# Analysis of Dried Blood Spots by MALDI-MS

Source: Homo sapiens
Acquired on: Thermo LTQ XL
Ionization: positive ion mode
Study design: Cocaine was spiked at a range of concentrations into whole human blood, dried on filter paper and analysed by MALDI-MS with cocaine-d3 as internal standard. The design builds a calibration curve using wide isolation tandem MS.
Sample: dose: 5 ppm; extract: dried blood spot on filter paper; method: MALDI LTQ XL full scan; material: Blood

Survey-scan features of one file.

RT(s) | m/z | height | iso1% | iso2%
1 | 91.3 | 6.3e3 | - | -
2 | 124.3 | 5.2e4 | - | -
2 | 121.4 | 4.2e4 | - | -
5 | 312.4 | 5.0e4 | - | -
5 | 88.2 | 5.3e2 | - | -
6 | 219.9 | 2.5e3 | - | -
6 | 217.3 | 4.0e4 | - | -
6 | 173.3 | 3.3e4 | - | -
6 | 189.3 | 2.4e4 | - | -
6 | 147.2 | 2.2e4 | - | -
6 | 466.2 | 2.0e4 | - | -
6 | 171.3 | 1.7e4 | - | -
6 | 248.2 | 7.6e3 | - | -
6 | 160.3 | 7.0e3 | - | -
6 | 451.9 | 6.5e3 | - | -
6 | 196.4 | 6.3e3 | - | -
6 | 341.6 | 6.0e3 | - | -
6 | 476.0 | 5.9e3 | - | -
6 | 162.4 | 5.8e3 | - | -
6 | 214.3 | 4.7e3 | - | -
6 | 84.3 | 2.9e3 | - | -
6 | 467.7 | 1.1e4 | - | -
6 | 429.2 | 8.6e3 | - | -
6 | 436.9 | 6.4e3 | - | -
6 | 450.0 | 5.1e3 | - | -
6 | 424.7 | 2.4e3 | - | -
6 | 99.8 | 5.2e2 | - | -
7 | 392.0 | 9.5e3 | - | -
7 | 492.0 | 6.1e3 | - | -
7 | 490.9 | 5.1e3 | - | -
7 | 469.7 | 4.5e3 | - | -
7 | 473.8 | 3.2e3 | - | -
7 | 455.1 | 1.1e4 | - | -
7 | 435.3 | 1.0e4 | - | -
7 | 386.1 | 9.5e3 | - | -
7 | 432.8 | 6.6e3 | - | -
7 | 397.9 | 6.3e3 | - | -
7 | 464.9 | 6.0e3 | - | -
7 | 153.2 | 3.6e3 | - | -
7 | 298.8 | 2.5e3 | - | -
7 | 482.4 | 1.3e4 | - | -
7 | 458.9 | 9.4e3 | - | -
7 | 475.2 | 9.0e3 | - | -
7 | 496.3 | 8.8e3 | - | -
7 | 360.2 | 7.9e3 | - | -
7 | 440.3 | 6.1e3 | - | -
7 | 427.7 | 5.5e3 | - | -
7 | 236.1 | 4.9e3 | - | -
7 | 463.8 | 4.8e3 | - | -
7 | 439.6 | 4.2e3 | - | -
7 | 425.9 | 4.1e3 | - | -
7 | 433.7 | 3.7e3 | - | -
8 | 368.3 | 4.2e4 | - | -
8 | 378.1 | 1.5e4 | - | -
8 | 222.2 | 1.2e4 | - | -
8 | 458.1 | 1.1e4 | - | -
8 | 342.1 | 9.7e3 | - | -
8 | 243.2 | 8.4e3 | - | -
8 | 216.1 | 8.0e3 | - | -
8 | 277.2 | 7.8e3 | - | -
8 | 137.2 | 7.5e3 | - | -
8 | 490.3 | 7.4e3 | - | -
8 | 396.7 | 7.1e3 | - | -
8 | 176.2 | 6.9e3 | - | -
8 | 221.4 | 5.5e3 | - | -
8 | 138.2 | 5.3e3 | - | -
8 | 134.2 | 4.9e3 | - | -
8 | 413.8 | 4.7e3 | - | -
8 | 145.3 | 4.2e3 | - | -
8 | 132.2 | 3.4e3 | - | -
8 | 106.2 | 3.3e3 | - | -
8 | 149.9 | 1.7e3 | - | -
8 | 89.1 | 3.7e2 | - | -
8 | 373.1 | 1.8e4 | - | -
8 | 499.1 | 1.7e4 | - | -
8 | 362.1 | 1.6e4 | - | -
8 | 416.2 | 1.5e4 | - | -
8 | 345.2 | 1.5e4 | - | -
8 | 479.1 | 1.2e4 | - | -
8 | 432.2 | 1.1e4 | - | -
8 | 478.2 | 1.1e4 | - | -
8 | 486.1 | 9.5e3 | - | -
8 | 343.1 | 8.3e3 | - | -
8 | 489.1 | 8.2e3 | - | -
8 | 430.1 | 8.1e3 | - | -
8 | 426.7 | 3.6e3 | - | -
9 | 466.4 | 2.1e4 | - | -
9 | 353.2 | 6.0e3 | - | -
9 | 455.7 | 5.3e3 | - | -
10 | 88.4 | 2.1e2 | - | -
10 | 463.2 | 5.8e4 | - | -
10 | 434.2 | 5.8e4 | - | -
10 | 483.1 | 5.7e4 | - | -
10 | 416.3 | 5.7e4 | - | -
10 | 468.1 | 5.7e4 | - | -
10 | 182.9 | 5.7e4 | - | -
10 | 206.0 | 5.7e4 | - | -
10 | 497.2 | 5.6e4 | - | -
10 | 197.4 | 5.6e4 | - | -
10 | 419.2 | 5.6e4 | - | -
